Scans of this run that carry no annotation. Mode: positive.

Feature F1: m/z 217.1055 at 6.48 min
<peaks>
133.9223/8
138.9961/9
179.0710/5
192.9082/10
205.0301/8
217.1045/100
</peaks>

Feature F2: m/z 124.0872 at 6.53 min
<peaks>
80.0507/16
115.9642/9
124.0844/100
</peaks>

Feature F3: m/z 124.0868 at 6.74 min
<peaks>
115.9624/10
116.9711/6
124.0885/100
</peaks>

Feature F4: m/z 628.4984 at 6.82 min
<peaks>
89.0612/10
133.0832/43
155.1039/11
184.9596/12
185.0759/10
215.0869/11
236.0327/14
273.8611/10
295.0974/15
295.1180/19
301.1420/12
316.9757/10
349.0557/13
360.9920/13
415.2601/38
461.9700/11
464.7914/10
502.2808/12
509.7662/12
607.0434/13
625.3605/11
628.4995/100
</peaks>

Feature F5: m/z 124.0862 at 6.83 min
<peaks>
116.9734/27
124.0867/100
</peaks>

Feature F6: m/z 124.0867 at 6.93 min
<peaks>
115.9621/8
124.0865/100
</peaks>

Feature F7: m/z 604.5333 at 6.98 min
<peaks>
123.1190/4
127.1110/4
135.1177/10
145.1001/4
147.1178/8
149.1332/9
159.1165/6
161.1309/6
175.1462/7
201.1662/6
203.1803/4
205.1976/4
215.1803/5
255.2111/8
257.2255/7
283.2454/6
285.2568/6
367.3356/100
368.3396/27
369.3412/4
385.3484/65
386.3487/17
</peaks>

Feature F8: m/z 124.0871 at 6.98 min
<peaks>
80.0504/8
121.9641/6
124.0850/100
</peaks>

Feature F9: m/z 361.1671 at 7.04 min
<peaks>
128.9846/13
140.9829/14
154.9989/29
164.9965/23
167.0008/13
167.0305/19
168.0038/18
169.0164/13
170.9931/16
176.9937/16
184.9743/15
185.0115/21
203.0183/16
211.0083/19
223.0127/14
224.0311/15
225.0278/14
229.0386/26
233.0847/14
265.0653/35
359.1628/48
361.1653/100
</peaks>

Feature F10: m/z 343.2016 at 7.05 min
<peaks>
91.0519/9
105.0296/7
119.0895/7
123.0366/9
142.0755/6
159.0349/8
178.0669/7
203.1493/6
240.2066/7
242.8879/7
249.1848/16
255.1246/6
265.1153/8
269.2188/7
287.2356/18
300.2296/9
302.6872/6
303.2357/7
305.2470/16
341.1913/17
341.2566/7
343.2000/100
</peaks>

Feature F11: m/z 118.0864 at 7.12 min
<peaks>
105.0129/3
118.0865/100
</peaks>

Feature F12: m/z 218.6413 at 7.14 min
<peaks>
98.9805/14
109.0975/4
115.0520/8
121.1001/10
122.1036/10
129.9655/7
131.0009/10
149.0131/14
149.1346/12
153.1339/13
158.8519/5
176.9507/7
201.1099/10
206.1163/7
207.1353/65
216.1389/12
217.1027/100
</peaks>

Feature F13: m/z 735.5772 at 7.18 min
<peaks>
86.0987/7
104.0992/3
166.0604/3
184.0729/100
185.0737/5
229.8693/5
264.2752/3
286.2439/3
379.2862/14
421.8751/4
440.3665/4
604.0364/3
732.5477/16
732.6313/5
733.5553/10
735.5781/4
</peaks>

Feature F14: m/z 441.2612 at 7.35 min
<peaks>
95.0855/10
127.0842/14
136.0670/15
142.9485/7
155.0071/11
217.0591/9
221.8767/6
252.8486/11
271.9634/10
300.9455/5
336.8709/10
350.8800/9
360.8524/9
400.7416/12
403.7921/9
406.9589/7
439.2176/7
441.2558/100
</peaks>

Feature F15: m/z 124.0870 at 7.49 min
<peaks>
97.0463/5
124.0871/100
</peaks>

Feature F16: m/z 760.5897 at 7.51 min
<peaks>
184.0742/100
185.0720/4
758.5756/17
760.5868/14
</peaks>

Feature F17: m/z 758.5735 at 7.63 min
<peaks>
125.0007/5
184.0735/100
185.0786/3
758.5697/28
</peaks>

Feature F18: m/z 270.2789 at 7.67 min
<peaks>
85.1023/11
128.0141/3
157.8404/3
161.0626/4
206.9643/4
232.1108/4
249.0421/4
258.7238/5
270.2818/100
</peaks>

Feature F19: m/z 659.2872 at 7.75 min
<peaks>
101.0985/2
130.0077/2
137.0068/2
178.9748/2
197.0582/2
275.0954/2
296.1435/2
310.0611/2
313.2044/2
331.2118/2
401.2473/4
401.2812/2
403.1643/3
404.3369/2
405.2133/3
406.1719/2
408.7716/3
481.0728/2
498.0765/3
656.9307/4
657.6036/3
659.2883/100
</peaks>

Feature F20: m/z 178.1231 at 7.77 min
<peaks>
119.0483/28
135.9231/23
153.8911/7
169.9883/9
171.9484/6
178.1249/100
</peaks>

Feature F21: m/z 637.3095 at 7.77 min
<peaks>
120.0844/12
147.1175/28
148.1146/10
163.0145/17
260.0101/11
274.0798/15
284.1978/12
331.2300/11
332.2184/27
337.0278/48
338.0295/18
393.0875/41
470.1371/10
474.9728/15
493.0175/12
519.2432/12
525.1806/15
546.0093/12
581.2408/63
582.2305/12
611.1579/11
637.3018/100
</peaks>

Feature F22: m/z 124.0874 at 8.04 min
<peaks>
115.9584/12
124.0871/100
</peaks>

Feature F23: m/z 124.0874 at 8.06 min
<peaks>
83.9673/5
124.0868/100
</peaks>

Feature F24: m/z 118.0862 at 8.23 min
<peaks>
114.0258/5
118.0866/100
</peaks>

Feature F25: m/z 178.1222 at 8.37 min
<peaks>
119.0495/24
120.0508/7
135.9280/9
146.9601/13
171.9467/5
178.1246/100
</peaks>

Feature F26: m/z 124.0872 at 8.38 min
<peaks>
119.9576/6
124.0860/100
</peaks>

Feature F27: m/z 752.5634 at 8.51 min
<peaks>
123.1199/13
125.0005/15
145.1010/14
184.0756/63
201.1588/10
361.2730/39
364.2517/15
364.2870/13
389.3058/34
390.3120/29
392.2953/25
490.3522/9
551.5087/12
571.4730/9
571.5390/9
611.5397/35
612.5476/11
613.5585/10
694.4345/10
749.6158/13
750.5587/19
752.5529/100
</peaks>

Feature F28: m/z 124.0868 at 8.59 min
<peaks>
84.0460/7
124.0858/100
</peaks>

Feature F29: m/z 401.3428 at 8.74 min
<peaks>
77.0043/12
148.9364/11
149.1310/11
151.0364/13
161.0930/12
173.0753/15
175.1223/16
195.1396/13
220.8739/14
283.2602/15
313.2063/10
322.2057/11
331.1873/11
334.9998/10
337.1999/18
339.2225/19
342.3350/14
383.3279/23
392.8170/12
399.2054/16
399.3371/10
401.3437/100
</peaks>

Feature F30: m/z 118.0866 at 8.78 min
<peaks>
76.9304/6
118.0869/100
</peaks>

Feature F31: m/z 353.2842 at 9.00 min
<peaks>
81.0685/6
101.0580/9
107.0519/15
113.0820/8
118.9632/10
124.0862/7
124.9590/8
133.0859/13
147.0810/11
197.1637/8
223.0976/8
230.1324/14
242.0791/10
259.8886/8
265.2313/7
313.2897/8
322.2556/8
331.3074/21
332.3006/7
334.1165/10
351.1716/14
353.2864/100
</peaks>

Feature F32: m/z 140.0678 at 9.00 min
<peaks>
74.9386/9
85.9434/9
116.9716/17
140.0691/100
</peaks>

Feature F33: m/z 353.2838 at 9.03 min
<peaks>
103.0577/12
131.0698/9
147.0858/8
148.0880/10
179.1061/10
200.8659/8
204.9023/9
208.1092/10
247.1320/10
269.8160/9
275.1912/9
282.0924/18
295.2762/12
313.2925/14
331.2634/8
331.2986/31
332.2801/10
332.3052/19
351.1773/18
351.2171/14
351.2520/9
353.2838/100
</peaks>

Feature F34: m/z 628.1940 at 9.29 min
<peaks>
149.0431/13
167.0565/11
223.0646/55
224.0643/22
225.0444/45
266.9998/11
281.0476/18
285.0091/37
286.0101/12
297.0812/22
299.0605/48
355.0667/82
356.0681/29
357.0715/21
359.0254/21
371.1016/100
372.1053/43
373.0992/13
391.1262/11
431.0831/13
445.1230/24
446.1241/13
</peaks>

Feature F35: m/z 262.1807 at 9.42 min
<peaks>
109.1005/18
147.0813/15
186.1021/14
210.9648/15
220.8692/20
229.0742/22
256.8858/15
262.1790/100
</peaks>

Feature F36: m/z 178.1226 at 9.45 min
<peaks>
91.0580/9
113.1376/11
119.0466/11
123.0884/4
135.9346/9
146.0565/6
171.9337/7
178.1248/100
</peaks>

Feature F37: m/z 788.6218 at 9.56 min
<peaks>
184.0726/100
185.0784/9
603.5341/7
604.5406/3
784.5911/6
785.5893/16
786.6030/5
788.6121/20
</peaks>

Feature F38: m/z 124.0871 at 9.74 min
<peaks>
116.9528/4
124.0868/100
</peaks>

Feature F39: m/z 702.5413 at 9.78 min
<peaks>
155.0081/9
155.0867/7
184.0731/17
279.2766/15
308.2986/7
313.2712/39
314.2896/16
339.2914/97
340.2911/35
364.2635/28
365.2678/9
390.2819/29
419.2618/8
436.0262/7
436.2804/8
462.3027/10
543.5234/7
561.5249/39
562.5219/10
669.4364/8
686.0455/7
702.5480/100
</peaks>

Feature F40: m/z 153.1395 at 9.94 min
<peaks>
111.0197/12
112.0667/12
135.0658/9
153.1378/100
</peaks>

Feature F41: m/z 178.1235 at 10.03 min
<peaks>
91.0558/16
112.9141/9
119.0501/29
121.0679/7
135.9255/10
136.0822/6
137.0762/10
138.0764/10
178.1248/100
</peaks>

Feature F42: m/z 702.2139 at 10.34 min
<peaks>
184.0738/100
223.0637/41
225.0438/29
267.0007/18
281.0536/10
285.0091/30
297.0831/24
299.0644/32
300.0640/10
301.0578/12
339.2897/21
355.0712/42
356.0669/19
359.0272/23
371.1005/73
372.1028/30
373.0962/28
429.0905/23
430.0817/11
445.1186/64
446.1234/18
702.2169/21
</peaks>

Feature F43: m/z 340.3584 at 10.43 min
<peaks>
88.0767/12
111.0769/5
114.0936/4
121.1043/5
142.1246/7
184.0805/7
184.9886/2
186.8809/5
196.0357/4
203.0594/5
240.2215/5
251.8515/7
281.1177/5
296.2949/4
296.9001/5
303.3000/3
322.3348/5
325.1758/5
338.1698/7
338.2097/3
338.3453/23
340.3565/100
</peaks>

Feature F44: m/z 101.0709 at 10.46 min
<peaks>
98.0094/13
101.0716/100
</peaks>

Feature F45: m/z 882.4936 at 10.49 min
<peaks>
91.0568/6
104.1085/5
159.1152/6
184.0749/26
185.0873/6
260.0653/6
303.9840/6
305.9799/100
306.9772/18
385.2189/5
465.2308/6
578.5362/7
627.5321/7
695.4987/22
696.5009/9
756.5543/6
793.4602/6
824.5823/5
861.5334/10
862.5244/11
880.5038/22
882.4949/76
</peaks>

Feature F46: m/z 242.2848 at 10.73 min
<peaks>
85.0995/11
104.1388/5
127.9744/12
141.1613/11
161.0955/12
168.0797/8
187.1236/7
200.0985/7
242.2865/100
</peaks>

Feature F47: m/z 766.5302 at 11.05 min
<peaks>
184.0736/59
185.0783/11
186.0787/10
313.2735/4
623.5036/100
624.5066/47
625.5081/11
762.5969/23
763.6006/18
764.5241/62
766.5351/9
</peaks>

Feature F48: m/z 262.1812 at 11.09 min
<peaks>
118.0885/10
136.0633/16
149.0589/14
170.9970/11
188.1157/13
192.9785/9
210.8804/16
220.8624/8
233.1329/13
243.8863/13
245.1239/9
262.1818/100
</peaks>

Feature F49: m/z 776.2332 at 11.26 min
<peaks>
167.0551/16
184.0733/36
223.0637/32
225.0444/17
267.0001/19
281.0486/25
285.0100/30
297.0802/23
299.0610/59
300.0676/19
355.0690/73
356.0713/30
357.0685/14
359.0287/39
371.1014/100
372.1052/30
373.0987/24
429.0872/41
430.0906/15
445.1195/42
504.1074/17
776.2247/24
</peaks>

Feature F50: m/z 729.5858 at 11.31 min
<peaks>
124.9994/4
184.0732/100
339.2852/4
729.5892/11
</peaks>

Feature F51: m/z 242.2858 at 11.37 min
<peaks>
125.0301/6
133.9742/9
169.0777/6
179.9764/4
186.9390/5
209.0999/5
214.2271/6
228.8990/7
233.9032/8
242.2853/100
</peaks>

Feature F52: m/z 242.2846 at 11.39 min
<peaks>
116.0338/13
126.9675/14
144.9821/13
161.9656/14
205.2005/11
242.2808/100
</peaks>

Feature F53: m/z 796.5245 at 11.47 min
<peaks>
95.0868/7
120.9669/15
121.1084/8
146.9805/6
164.0092/37
184.0729/22
186.0821/6
339.2897/7
487.2233/10
624.5183/6
651.5361/6
652.5406/9
655.5625/15
656.5269/8
656.5654/11
753.4860/32
754.4906/27
792.4694/8
793.4980/19
794.5052/13
794.5642/8
796.5191/100
</peaks>

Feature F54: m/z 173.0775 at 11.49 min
<peaks>
88.1044/5
101.0739/8
133.9292/8
173.0778/100
</peaks>

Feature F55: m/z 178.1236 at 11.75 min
<peaks>
119.0485/18
136.0862/5
159.9915/6
178.1221/100
</peaks>

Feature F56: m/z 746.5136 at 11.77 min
<peaks>
95.0842/11
145.9989/12
164.0108/14
184.0734/57
203.1808/18
279.2684/21
280.1315/10
292.3033/13
361.2766/61
362.2737/12
385.2728/22
390.2770/12
463.2319/13
602.5209/22
605.5506/97
606.5521/31
607.5576/14
609.5309/40
703.4790/34
704.4663/20
743.5346/12
746.5068/100
</peaks>

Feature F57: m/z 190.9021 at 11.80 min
<peaks>
88.0387/100
121.1031/100
135.0029/50
148.0819/100
151.1077/67
167.9423/53
169.9875/83
174.0605/61
</peaks>

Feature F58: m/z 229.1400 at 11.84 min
<peaks>
82.0264/10
95.0860/10
119.9756/10
158.0825/14
163.9647/26
170.0895/11
172.0926/19
181.9707/23
186.9801/8
201.9731/10
204.9804/9
211.1208/11
229.1402/100
</peaks>

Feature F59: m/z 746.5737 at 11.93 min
<peaks>
133.0997/9
147.1152/11
149.1310/7
175.1509/6
184.0755/27
203.1790/10
269.2318/9
292.2964/9
361.2737/55
362.2783/19
385.2715/10
390.2754/20
601.5245/8
602.5311/9
605.4850/10
605.5518/100
606.5501/41
607.5411/8
609.5264/38
610.5204/9
743.5410/14
746.5675/55
</peaks>

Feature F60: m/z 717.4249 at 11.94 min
<peaks>
151.1114/12
183.0963/6
184.0723/13
193.1595/15
221.1485/5
267.0041/7
339.2930/7
347.0085/6
371.1054/6
441.2100/15
497.1443/7
497.2820/100
498.2842/27
504.3595/5
537.2743/5
574.9973/5
575.5090/6
579.5426/6
695.0440/5
713.5257/5
715.7498/6
717.4268/71
</peaks>

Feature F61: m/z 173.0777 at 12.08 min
<peaks>
155.1100/11
173.0800/100
</peaks>

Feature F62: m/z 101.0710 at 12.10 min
<peaks>
98.0088/8
101.0701/100
</peaks>

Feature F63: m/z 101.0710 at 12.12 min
<peaks>
90.0000/5
101.0714/100
</peaks>

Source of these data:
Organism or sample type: Mus musculus
Instrument: maXis
Preparation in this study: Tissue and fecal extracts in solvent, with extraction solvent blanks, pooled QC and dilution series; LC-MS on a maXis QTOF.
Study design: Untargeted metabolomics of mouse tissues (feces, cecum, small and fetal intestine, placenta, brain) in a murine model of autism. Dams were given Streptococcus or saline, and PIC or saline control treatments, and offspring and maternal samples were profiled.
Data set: CalTech murine model autism study
Repository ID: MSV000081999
